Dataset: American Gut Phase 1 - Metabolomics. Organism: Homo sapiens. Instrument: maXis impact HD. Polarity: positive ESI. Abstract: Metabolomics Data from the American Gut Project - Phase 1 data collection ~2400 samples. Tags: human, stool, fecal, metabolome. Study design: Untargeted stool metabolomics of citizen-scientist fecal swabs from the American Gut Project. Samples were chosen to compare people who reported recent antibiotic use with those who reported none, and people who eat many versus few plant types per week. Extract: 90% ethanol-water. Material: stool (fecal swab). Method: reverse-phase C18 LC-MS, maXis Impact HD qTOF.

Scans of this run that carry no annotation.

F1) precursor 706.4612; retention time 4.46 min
strong (>30%): 143.1043 706.4637
medium (5-30%): 87.0421 89.0574 133.0847 177.1135 191.1000 293.1785 565.2986 703.8935

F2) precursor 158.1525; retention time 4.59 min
strong (>30%): 158.1512
medium (5-30%): 102.0975 142.9625

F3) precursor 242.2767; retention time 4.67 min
strong (>30%): 84.9385 85.0252 121.0994 141.1627 142.1571 149.1265 165.0970 185.1320

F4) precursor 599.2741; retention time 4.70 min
strong (>30%): 89.0589 95.0828 128.0657 133.0841 177.1033 217.1530 247.1553 583.3798 596.2172 597.2449

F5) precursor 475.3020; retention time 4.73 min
strong (>30%): 158.9986 165.0982 173.1387 194.0576 218.0945 272.1306 297.1689 399.2007 429.2879 473.3233

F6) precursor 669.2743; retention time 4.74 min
strong (>30%): 669.2788
medium (5-30%): 133.0843 169.0987 225.1468 441.1189 499.2825 570.3713 609.2701 613.3643 666.4000

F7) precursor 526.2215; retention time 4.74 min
strong (>30%): 83.0468 119.0834 133.0796 164.1103 225.0956 265.1711 345.1685 406.1896 465.2070 467.2149

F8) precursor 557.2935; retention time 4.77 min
strong (>30%): 117.0902 541.3943 557.2960
medium (5-30%): 131.0673 175.1339 291.2141 387.1980 542.3930 555.2537 555.3176

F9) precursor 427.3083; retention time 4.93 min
strong (>30%): 171.1366
medium (5-30%): 172.1391 409.2788

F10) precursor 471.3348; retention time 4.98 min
strong (>30%): 171.1363
medium (5-30%): 172.1399 453.3052 454.3094

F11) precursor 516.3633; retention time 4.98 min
strong (>30%): 171.1364
medium (5-30%): 172.1399 497.3315 514.3588
weak (<5%): 133.0841 498.3344

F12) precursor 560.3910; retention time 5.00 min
strong (>30%): 171.1363 558.3843
medium (5-30%): 89.0585 133.0845 172.1396 541.3580 542.3594

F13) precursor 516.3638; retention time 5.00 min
strong (>30%): 171.1364
medium (5-30%): 133.0851 172.1396 497.3315 514.3580
weak (<5%): 89.0585 498.3331

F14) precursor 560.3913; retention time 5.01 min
strong (>30%): 171.1364 558.3850
medium (5-30%): 89.0583 133.0839 172.1397 541.3582 542.3619

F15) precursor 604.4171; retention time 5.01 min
strong (>30%): 171.1363 602.4117
medium (5-30%): 89.0585 133.0839 172.1401 585.3844 586.3881

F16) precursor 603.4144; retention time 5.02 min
strong (>30%): 171.1364
medium (5-30%): 89.0583 133.0842 172.1397 585.3844 586.3873 603.4149

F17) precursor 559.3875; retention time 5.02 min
strong (>30%): 171.1363
medium (5-30%): 89.0584 133.0841 172.1399 541.3578 559.3874
weak (<5%): 542.3589

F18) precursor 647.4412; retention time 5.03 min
strong (>30%): 171.1364
medium (5-30%): 89.0585 133.0849 172.1394 629.4107 647.4402

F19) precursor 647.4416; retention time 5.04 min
strong (>30%): 171.1362
medium (5-30%): 89.0584 133.0835 172.1399 629.4112 647.4403
weak (<5%): 630.4167

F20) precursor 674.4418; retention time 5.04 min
strong (>30%): 171.1363
medium (5-30%): 89.0582 133.0842 172.1402 177.1107
weak (<5%): 674.4411

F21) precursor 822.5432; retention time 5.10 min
strong (>30%): 171.1363 822.5419
medium (5-30%): 89.0581 133.0832 172.1406 177.1112

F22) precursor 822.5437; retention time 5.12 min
strong (>30%): 171.1365 822.5447
medium (5-30%): 133.0843 172.1388
weak (<5%): 89.0584

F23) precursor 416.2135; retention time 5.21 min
strong (>30%): 119.0838
medium (5-30%): 120.0883 135.0782

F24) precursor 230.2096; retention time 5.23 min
strong (>30%): 202.2138 230.2107
medium (5-30%): 118.0832 128.9502 184.2012 202.1795 203.2183 212.2016

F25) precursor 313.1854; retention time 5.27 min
strong (>30%): 313.1839
medium (5-30%): 79.0551 83.0848 91.0526 127.0786 133.0955 135.1149 252.1167 253.1772 279.2298

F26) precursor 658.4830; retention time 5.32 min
strong (>30%): 117.0891 175.1304 233.1730
medium (5-30%): 89.0572 118.0919 185.1495 291.2144 656.3339 656.4627 658.4811

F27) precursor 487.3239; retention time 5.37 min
strong (>30%): 353.2305 413.2558 487.3236
medium (5-30%): 119.0839 145.1022 175.1483 233.1892 247.1682 426.1324 444.1402

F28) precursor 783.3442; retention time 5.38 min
strong (>30%): 779.5073 783.3476
medium (5-30%): 129.0718 133.0818 175.0889 282.2018 543.1408 623.3311 723.3053 743.3713

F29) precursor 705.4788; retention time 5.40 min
strong (>30%): 355.2659 357.2774 358.2820 373.2728
medium (5-30%): 133.0855 147.1171 337.2548 356.2750 375.2870 703.4238

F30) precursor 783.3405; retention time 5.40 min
strong (>30%): 723.3240 783.3456
medium (5-30%): 87.0418 133.0825 157.0993 281.1868 407.7252 724.3334 779.4498 781.3911

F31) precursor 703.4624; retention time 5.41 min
strong (>30%): 269.2123 337.2486 355.2625 357.2779 373.2727
medium (5-30%): 183.1171 356.2641 358.2852 374.2780 375.2775

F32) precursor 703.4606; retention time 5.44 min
strong (>30%): 355.2635 357.2770 373.2728
medium (5-30%): 171.1349 225.1632 337.2518 338.2552 356.2672 357.1432 374.2751

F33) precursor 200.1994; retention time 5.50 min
strong (>30%): 200.1983
medium (5-30%): 128.9535 153.9466 157.9743 158.1873

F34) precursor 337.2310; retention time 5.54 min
strong (>30%): 337.2323
medium (5-30%): 136.0849 139.1091 165.0595 177.1087 179.0818 185.0293 211.1102 235.1667 335.1878

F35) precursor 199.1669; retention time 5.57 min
strong (>30%): 199.1673
medium (5-30%): 107.0864 158.0035 183.0920
weak (<5%): 85.0633 95.0820 102.0921

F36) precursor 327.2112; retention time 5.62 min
strong (>30%): 327.2117
medium (5-30%): 91.0532
weak (<5%): 105.0723 109.0677 117.0357 161.0631 172.0116 177.1094 207.1774 285.1519

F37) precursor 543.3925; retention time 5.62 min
strong (>30%): 199.1677
medium (5-30%): 200.1712 525.3642 526.3660 543.3929

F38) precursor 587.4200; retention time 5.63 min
strong (>30%): 199.1678
medium (5-30%): 133.0837 200.1712 569.3893 570.3951 587.4193
weak (<5%): 89.0581

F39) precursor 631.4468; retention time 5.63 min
strong (>30%): 199.1678
medium (5-30%): 200.1718 613.4164 631.4471
weak (<5%): 89.0584 133.0840

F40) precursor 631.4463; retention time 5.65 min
strong (>30%): 199.1677
medium (5-30%): 89.0581 133.0843 200.1715 613.4150 614.4191 631.4457

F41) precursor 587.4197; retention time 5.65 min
strong (>30%): 199.1678
medium (5-30%): 89.0579 133.0837 200.1717 569.3907 587.4202
weak (<5%): 570.3922

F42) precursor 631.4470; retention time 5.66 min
strong (>30%): 199.1678
medium (5-30%): 133.0845 200.1712 613.4164 631.4457

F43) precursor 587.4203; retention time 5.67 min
strong (>30%): 199.1675
medium (5-30%): 200.1711 569.3883 570.3934 587.4195
weak (<5%): 89.0586 133.0844

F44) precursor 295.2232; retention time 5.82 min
strong (>30%): 295.2238
medium (5-30%): 80.0596 112.1233 157.1239 219.2111 220.2218 235.2036 237.2235 255.2328 279.2322

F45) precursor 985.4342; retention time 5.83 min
strong (>30%): 983.4440 985.4360
medium (5-30%): 221.1273 303.2076 371.1665 385.1705 746.3362 923.4269 925.4009 981.4749

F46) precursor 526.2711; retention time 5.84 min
strong (>30%): 405.2222 465.2444 523.2877 524.2961 526.2692
medium (5-30%): 121.0984 345.2068 403.2520 463.2607 466.2530

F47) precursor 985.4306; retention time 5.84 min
strong (>30%): 983.4476 985.4340
medium (5-30%): 221.1312 363.2344 371.1611 385.1794 925.4029 926.3970 981.4837 982.4697

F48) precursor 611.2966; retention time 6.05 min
strong (>30%): 611.3032
medium (5-30%): 229.1945 429.2609 431.2387 491.2635 492.2650 549.3047 551.2819 552.2882 609.3254

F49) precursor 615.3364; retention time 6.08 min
strong (>30%): 89.0574 133.0853 177.1104 199.1696 227.2010 552.2833 612.3095
medium (5-30%): 541.2985 612.3820 613.3073

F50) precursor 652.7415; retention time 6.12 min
strong (>30%): 85.1000 89.0583 133.0844 177.1086 221.1371 247.2047 650.7470 651.0795 652.7321
medium (5-30%): 121.0621

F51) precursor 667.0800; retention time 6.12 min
strong (>30%): 89.0587 133.0845 177.1090 247.2025 665.4183 667.0717
medium (5-30%): 85.0972 127.1451 265.1600 407.2071

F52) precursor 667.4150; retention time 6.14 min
strong (>30%): 89.0583 133.0843 177.1104 291.2333 665.4266 665.7585 667.4082
medium (5-30%): 85.0995 221.1376 659.7527

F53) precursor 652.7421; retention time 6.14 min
strong (>30%): 89.0583 133.0833 177.1111 221.1348 247.2030 291.2296 650.7450 651.0828 652.7324
medium (5-30%): 166.0874

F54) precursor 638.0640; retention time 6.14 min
strong (>30%): 89.0585 133.0841 177.1116 636.0726 636.4072 638.0587
medium (5-30%): 221.1380 243.1518 247.2040 291.2279

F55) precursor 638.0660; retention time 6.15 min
strong (>30%): 89.0584 133.0842 177.1109 221.1355 636.0752 636.4094 638.0585
medium (5-30%): 247.2029 291.2285 630.7343

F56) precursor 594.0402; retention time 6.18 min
strong (>30%): 85.0996 89.0580 133.0845 177.1099 221.1360 291.2296 594.0326
medium (5-30%): 199.1233 592.0468 592.3795

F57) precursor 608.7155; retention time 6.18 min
strong (>30%): 85.0994 89.0584 133.0838 177.1104 247.2040 606.7228 608.7067
medium (5-30%): 210.1157 221.1372 291.2284

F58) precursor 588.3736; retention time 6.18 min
strong (>30%): 89.0583 133.0839 177.1106 221.1363
medium (5-30%): 85.1001 102.0658 121.0628 124.0794 199.1227 291.2290

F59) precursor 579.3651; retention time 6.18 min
strong (>30%): 85.0994 89.0583 133.0836 177.1110 221.1372
medium (5-30%): 121.0629 124.0789 199.1229 451.2265 577.3696

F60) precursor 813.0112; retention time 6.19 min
strong (>30%): 810.5344 811.0359 813.0125
medium (5-30%): 89.0586 133.0845 177.1102 221.1375 227.1987 247.2048 291.2305
